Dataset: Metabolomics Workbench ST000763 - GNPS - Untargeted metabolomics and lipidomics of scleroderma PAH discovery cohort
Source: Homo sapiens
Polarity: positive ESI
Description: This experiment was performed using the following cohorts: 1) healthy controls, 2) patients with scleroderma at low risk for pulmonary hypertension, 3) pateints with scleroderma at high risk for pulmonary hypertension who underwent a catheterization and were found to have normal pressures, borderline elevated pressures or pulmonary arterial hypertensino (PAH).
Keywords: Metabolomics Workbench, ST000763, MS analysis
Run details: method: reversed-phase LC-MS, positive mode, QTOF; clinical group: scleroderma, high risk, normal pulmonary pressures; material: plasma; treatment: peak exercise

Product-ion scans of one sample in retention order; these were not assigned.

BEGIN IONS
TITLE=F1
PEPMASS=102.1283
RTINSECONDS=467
53.007 1
57.073 2
58.068 3
60.048 45
60.085 38
61.070 1
74.098 2
84.086 1
102.129 100
END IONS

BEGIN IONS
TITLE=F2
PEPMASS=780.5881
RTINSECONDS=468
203.177 1
322.348 1
335.328 1
361.274 18
389.304 1
392.296 1
420.323 14
484.288 2
494.364 2
597.473 1
639.568 8
721.480 2
762.566 1
762.599 1
780.584 100
END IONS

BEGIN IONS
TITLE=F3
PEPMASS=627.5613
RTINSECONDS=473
59.064 100
237.125 28
489.300 35
END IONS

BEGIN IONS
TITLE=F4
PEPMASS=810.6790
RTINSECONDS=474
184.074 2
264.269 19
612.605 13
614.622 2
630.616 44
648.627 7
792.668 100
810.674 61
END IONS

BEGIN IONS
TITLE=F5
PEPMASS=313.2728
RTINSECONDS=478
57.072 2
59.063 1
65.039 1
71.088 2
81.074 2
85.101 1
88.113 2
91.056 26
95.081 1
95.089 1
109.106 1
149.024 34
205.088 8
239.075 1
239.240 1
257.249 5
271.125 2
313.276 100
END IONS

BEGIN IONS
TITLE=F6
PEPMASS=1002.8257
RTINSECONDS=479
149.023 14
167.033 3
261.150 5
279.158 7
313.273 8
339.291 4
391.284 100
408.309 3
577.518 93
595.534 6
612.555 50
832.650 3
832.677 2
901.675 4
901.703 2
942.660 2
1002.818 33
END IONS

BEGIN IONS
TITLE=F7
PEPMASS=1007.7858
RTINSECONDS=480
413.266 59
616.560 6
617.511 100
1007.783 83
END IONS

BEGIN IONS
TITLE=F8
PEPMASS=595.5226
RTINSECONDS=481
225.241 3
236.237 26
237.240 18
254.248 3
313.275 6
339.289 6
547.569 3
559.564 7
577.523 67
577.573 100
578.599 3
END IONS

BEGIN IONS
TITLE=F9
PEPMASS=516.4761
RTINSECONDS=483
88.113 6
102.127 1
115.021 2
119.084 1
125.109 1
143.016 2
144.024 2
161.033 1
165.090 29
165.165 1
205.123 1
429.356 1
429.372 3
456.456 2
514.823 2
516.478 100
END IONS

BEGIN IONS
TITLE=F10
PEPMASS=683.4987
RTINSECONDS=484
88.115 4
579.527 2
596.591 2
610.392 1
653.529 2
666.461 5
666.472 5
681.325 1
683.500 100
END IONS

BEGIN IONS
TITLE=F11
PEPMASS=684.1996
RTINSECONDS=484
73.047 1
147.067 1
207.032 2
221.087 4
223.069 1
267.001 2
281.052 3
295.110 1
324.984 1
341.020 13
355.071 10
400.987 2
429.086 22
489.063 1
684.198 100
END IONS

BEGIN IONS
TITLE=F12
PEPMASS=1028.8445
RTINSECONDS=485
149.023 10
167.033 2
261.149 4
279.160 7
306.280 3
337.273 6
339.289 16
341.302 9
391.285 64
408.318 2
603.530 79
621.530 4
638.571 100
902.692 2
1011.737 4
1011.775 8
1028.844 27
END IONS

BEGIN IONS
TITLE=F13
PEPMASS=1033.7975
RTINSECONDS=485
413.266 28
642.580 6
643.526 100
1033.805 48
END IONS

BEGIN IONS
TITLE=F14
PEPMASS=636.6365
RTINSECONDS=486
59.064 7
250.250 4
252.272 6
264.266 41
282.280 5
337.276 12
339.285 9
600.600 10
601.512 22
601.590 3
618.614 100
619.518 7
619.586 3
619.630 4
636.632 64
END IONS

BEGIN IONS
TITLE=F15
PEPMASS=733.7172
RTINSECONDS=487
88.115 21
184.070 11
616.171 6
628.577 3
628.608 3
646.618 1
716.720 8
733.718 100
END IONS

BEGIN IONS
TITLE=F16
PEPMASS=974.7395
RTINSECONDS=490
264.265 5
264.282 8
369.354 2
614.614 5
614.625 6
632.630 57
650.652 11
837.707 4
849.533 3
914.623 5
914.650 9
914.678 24
916.648 6
916.692 4
956.739 41
957.694 4
957.715 3
974.748 100
END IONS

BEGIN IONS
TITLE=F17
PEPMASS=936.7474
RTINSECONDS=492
184.073 6
851.678 10
878.694 100
936.745 30
END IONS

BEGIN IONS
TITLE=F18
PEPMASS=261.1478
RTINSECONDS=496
54.992 14
88.115 9
98.976 100
99.979 23
99.984 6
102.133 9
140.004 40
141.003 18
141.008 18
158.995 77
159.031 47
160.008 29
160.040 8
174.116 12
200.066 47
201.064 32
220.070 9
226.142 5
END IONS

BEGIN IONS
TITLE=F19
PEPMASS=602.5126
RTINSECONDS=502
88.113 50
537.258 2
567.531 3
602.518 100
END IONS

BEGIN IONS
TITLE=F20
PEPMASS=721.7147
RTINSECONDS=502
59.065 3
88.113 20
264.269 8
321.213 4
369.351 3
370.349 3
451.229 3
580.535 10
586.582 4
604.597 33
616.599 11
620.549 4
622.611 16
630.614 4
634.607 5
661.527 3
704.712 5
721.713 100
END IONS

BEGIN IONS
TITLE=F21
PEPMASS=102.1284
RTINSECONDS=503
58.068 5
60.048 59
60.084 35
74.098 3
102.128 100
END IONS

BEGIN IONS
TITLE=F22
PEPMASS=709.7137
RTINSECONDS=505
88.113 37
264.269 4
586.590 2
604.597 21
622.611 9
709.714 100
END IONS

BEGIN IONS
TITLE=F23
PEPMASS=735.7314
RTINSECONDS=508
88.114 29
264.268 3
612.604 2
630.615 16
648.624 7
735.731 100
END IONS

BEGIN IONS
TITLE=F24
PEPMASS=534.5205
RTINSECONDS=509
88.112 1
143.013 3
144.022 1
145.009 3
252.270 5
264.267 30
282.280 5
294.283 3
329.223 2
331.221 2
397.049 4
439.116 2
439.137 2
499.220 2
504.520 1
516.510 18
517.416 20
534.523 100
END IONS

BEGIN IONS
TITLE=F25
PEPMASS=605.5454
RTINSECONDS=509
223.052 1
224.237 2
236.236 11
237.240 7
253.267 1
254.250 2
255.250 1
264.270 4
265.254 1
265.273 4
279.114 3
283.284 1
335.173 1
575.584 2
575.601 1
587.592 6
603.635 1
605.550 100
END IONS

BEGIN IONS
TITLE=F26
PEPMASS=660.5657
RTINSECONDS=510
88.114 2
428.004 1
429.371 9
430.381 1
445.365 6
454.293 2
595.361 1
624.587 1
642.606 2
642.646 2
643.625 1
658.476 1
660.563 100
END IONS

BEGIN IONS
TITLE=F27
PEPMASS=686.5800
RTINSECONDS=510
88.112 1
385.330 14
635.345 1
635.384 1
650.659 1
651.593 12
669.596 5
669.626 2
686.581 100
END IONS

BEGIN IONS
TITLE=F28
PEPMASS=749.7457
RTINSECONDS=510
88.113 2
102.129 26
262.249 3
264.268 2
265.270 2
370.368 1
430.332 3
432.352 2
612.595 2
630.626 12
631.627 3
632.610 1
632.629 9
648.630 5
650.634 2
668.554 1
702.458 1
749.745 100
END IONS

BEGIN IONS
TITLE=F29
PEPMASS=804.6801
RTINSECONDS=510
184.073 12
301.141 1
369.352 7
401.288 1
413.266 26
414.267 26
670.592 1
703.550 1
703.567 1
744.471 1
786.666 1
787.777 1
804.679 100
END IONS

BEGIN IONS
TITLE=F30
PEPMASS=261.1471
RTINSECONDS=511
88.114 7
98.978 100
99.981 24
140.005 21
141.000 21
141.006 14
141.013 9
141.035 6
156.980 12
159.001 9
159.037 21
159.999 23
160.031 11
160.046 12
176.026 13
177.059 16
200.064 22
219.125 11
END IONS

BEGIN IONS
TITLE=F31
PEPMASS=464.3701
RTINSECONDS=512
74.099 62
88.115 10
147.057 2
149.021 2
381.214 3
417.319 3
417.338 1
429.102 6
447.124 8
447.350 3
464.369 100
END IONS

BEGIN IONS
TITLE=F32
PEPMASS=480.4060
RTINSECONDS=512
88.114 100
89.117 42
90.123 2
END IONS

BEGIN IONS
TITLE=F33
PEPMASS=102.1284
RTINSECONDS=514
57.074 1
58.069 4
60.048 53
60.085 40
74.099 3
102.129 100
END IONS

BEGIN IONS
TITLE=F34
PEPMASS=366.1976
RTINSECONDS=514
88.113 58
201.045 10
223.108 4
265.128 2
279.093 100
279.184 2
282.177 2
324.187 3
349.295 5
366.201 37
END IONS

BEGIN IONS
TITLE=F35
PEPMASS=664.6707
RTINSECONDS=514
59.063 8
264.267 1
278.284 4
279.287 8
280.288 2
297.293 2
298.293 1
369.352 1
496.272 2
552.340 1
577.403 1
608.387 3
628.625 5
629.533 10
646.640 45
647.540 6
647.661 11
664.666 100
END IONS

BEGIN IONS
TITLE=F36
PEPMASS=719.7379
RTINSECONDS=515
88.114 26
266.287 1
370.355 1
614.617 2
632.630 11
651.638 1
719.736 100
END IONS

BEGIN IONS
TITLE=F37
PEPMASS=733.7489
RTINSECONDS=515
59.065 2
88.114 2
101.106 1
102.129 36
184.072 1
614.614 1
630.611 2
632.629 25
633.607 2
634.628 5
634.666 1
648.617 5
673.616 1
673.637 2
697.701 1
715.670 2
716.578 2
733.747 100
END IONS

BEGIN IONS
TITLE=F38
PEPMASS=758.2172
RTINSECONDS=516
147.063 2
184.073 35
221.082 3
281.051 14
282.279 2
295.106 2
341.017 4
355.071 4
415.044 3
429.085 8
503.103 8
673.622 8
758.217 100
END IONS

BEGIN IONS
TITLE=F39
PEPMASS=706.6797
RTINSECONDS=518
59.063 7
88.112 4
215.182 5
243.209 2
265.277 4
367.342 9
370.354 4
385.350 61
461.346 2
461.379 2
547.474 8
629.530 6
647.542 10
648.621 2
671.486 3
671.550 3
689.606 3
706.681 100
END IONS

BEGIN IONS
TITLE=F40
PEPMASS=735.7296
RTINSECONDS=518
88.113 5
264.268 20
282.278 3
588.604 2
600.607 10
618.615 100
630.614 4
636.626 34
735.727 71
END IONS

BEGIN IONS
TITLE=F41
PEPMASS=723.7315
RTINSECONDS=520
88.114 38
264.269 3
282.281 1
369.352 3
370.354 4
600.606 2
618.616 23
636.623 11
723.731 100
END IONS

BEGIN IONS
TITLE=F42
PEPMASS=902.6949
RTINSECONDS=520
293.211 18
575.500 57
603.461 6
605.474 61
629.474 100
631.493 6
843.620 13
867.706 9
885.715 24
END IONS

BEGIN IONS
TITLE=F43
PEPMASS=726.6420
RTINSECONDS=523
88.114 16
102.128 3
165.089 7
357.200 2
357.210 3
358.203 2
358.213 2
369.341 2
371.354 4
413.260 2
495.445 4
557.528 5
557.550 3
639.622 2
668.613 3
703.557 6
709.597 17
726.643 100
END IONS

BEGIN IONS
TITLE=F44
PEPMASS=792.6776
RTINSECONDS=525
88.113 27
184.070 2
308.293 2
387.292 2
446.368 2
493.386 1
607.548 5
607.570 6
641.561 4
651.529 4
651.546 2
658.611 1
734.601 6
734.631 1
775.761 1
792.672 100
END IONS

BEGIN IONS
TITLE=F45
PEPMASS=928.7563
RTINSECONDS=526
293.210 3
537.385 1
538.398 1
551.500 1
575.497 1
601.518 10
603.529 1
629.477 15
631.493 12
655.494 1
863.577 1
869.635 1
875.706 1
893.722 3
910.725 1
911.692 1
911.732 3
928.748 100
END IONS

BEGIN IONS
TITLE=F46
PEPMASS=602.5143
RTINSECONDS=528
88.113 47
212.111 2
384.308 2
525.206 2
537.227 2
567.554 1
585.554 2
602.517 100
END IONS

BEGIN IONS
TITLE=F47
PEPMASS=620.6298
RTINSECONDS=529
88.113 1
254.276 1
266.283 15
284.294 3
354.373 7
602.579 1
602.619 28
603.401 4
603.609 1
618.677 1
620.633 100
END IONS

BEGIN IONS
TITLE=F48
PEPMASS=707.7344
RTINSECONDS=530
59.065 2
88.115 20
369.341 2
523.475 2
524.462 2
524.486 3
590.606 2
592.543 2
602.623 3
608.626 6
620.608 3
620.640 4
630.538 2
639.665 2
672.585 2
690.586 2
690.715 41
707.736 100
END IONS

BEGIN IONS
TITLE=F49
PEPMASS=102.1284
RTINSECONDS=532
53.005 1
57.072 1
58.068 5
60.048 52
60.085 36
61.070 1
74.099 4
102.130 100
END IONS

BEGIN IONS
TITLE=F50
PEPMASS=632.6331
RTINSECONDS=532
252.269 7
264.268 47
282.279 12
368.388 3
602.620 5
614.621 17
630.614 1
632.630 100
END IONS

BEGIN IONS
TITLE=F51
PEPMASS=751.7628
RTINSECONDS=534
88.114 1
102.129 49
264.268 4
265.272 2
432.349 1
614.618 1
632.630 13
633.633 4
634.637 12
650.641 6
651.641 1
652.648 4
751.761 100
END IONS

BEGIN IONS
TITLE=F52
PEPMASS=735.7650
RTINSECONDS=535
88.116 2
102.129 38
282.270 2
435.349 3
436.353 4
437.359 3
438.359 4
438.379 2
464.369 3
464.389 3
518.432 9
574.493 2
632.630 2
634.641 8
636.645 6
718.551 2
718.588 6
735.765 100
END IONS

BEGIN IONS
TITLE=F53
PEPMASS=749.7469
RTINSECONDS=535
264.268 18
282.281 3
432.354 3
614.619 6
632.631 100
650.641 31
749.749 29
END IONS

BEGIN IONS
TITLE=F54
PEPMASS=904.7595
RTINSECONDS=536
293.210 11
577.516 31
605.474 47
613.486 1
631.490 65
869.722 5
887.728 18
904.756 100
END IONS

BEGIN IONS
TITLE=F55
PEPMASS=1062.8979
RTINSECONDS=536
308.293 3
413.267 13
672.622 100
1045.844 11
END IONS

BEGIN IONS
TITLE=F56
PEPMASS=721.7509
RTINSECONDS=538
88.114 34
266.285 1
369.353 1
370.353 1
451.215 1
580.536 1
616.640 2
634.648 13
721.752 100
END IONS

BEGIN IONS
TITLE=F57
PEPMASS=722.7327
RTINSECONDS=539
59.063 12
88.114 100
89.117 15
266.283 2
319.223 2
369.352 15
607.565 8
617.636 6
634.648 5
635.653 38
646.648 4
687.604 2
704.687 6
705.572 2
END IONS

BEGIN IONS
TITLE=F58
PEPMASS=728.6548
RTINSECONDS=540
165.091 39
429.371 8
559.546 4
648.476 2
663.404 4
693.623 3
711.375 4
711.500 3
711.625 100
728.647 58
END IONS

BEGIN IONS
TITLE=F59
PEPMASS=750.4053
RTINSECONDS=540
88.113 4
693.346 2
709.377 100
750.403 20
END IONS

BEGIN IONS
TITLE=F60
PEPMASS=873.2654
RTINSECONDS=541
59.063 4
184.072 4
185.073 1
577.513 2
599.485 1
674.641 1
786.603 6
788.576 2
813.352 1
813.437 2
837.726 2
855.702 5
855.730 1
856.721 2
873.269 100
END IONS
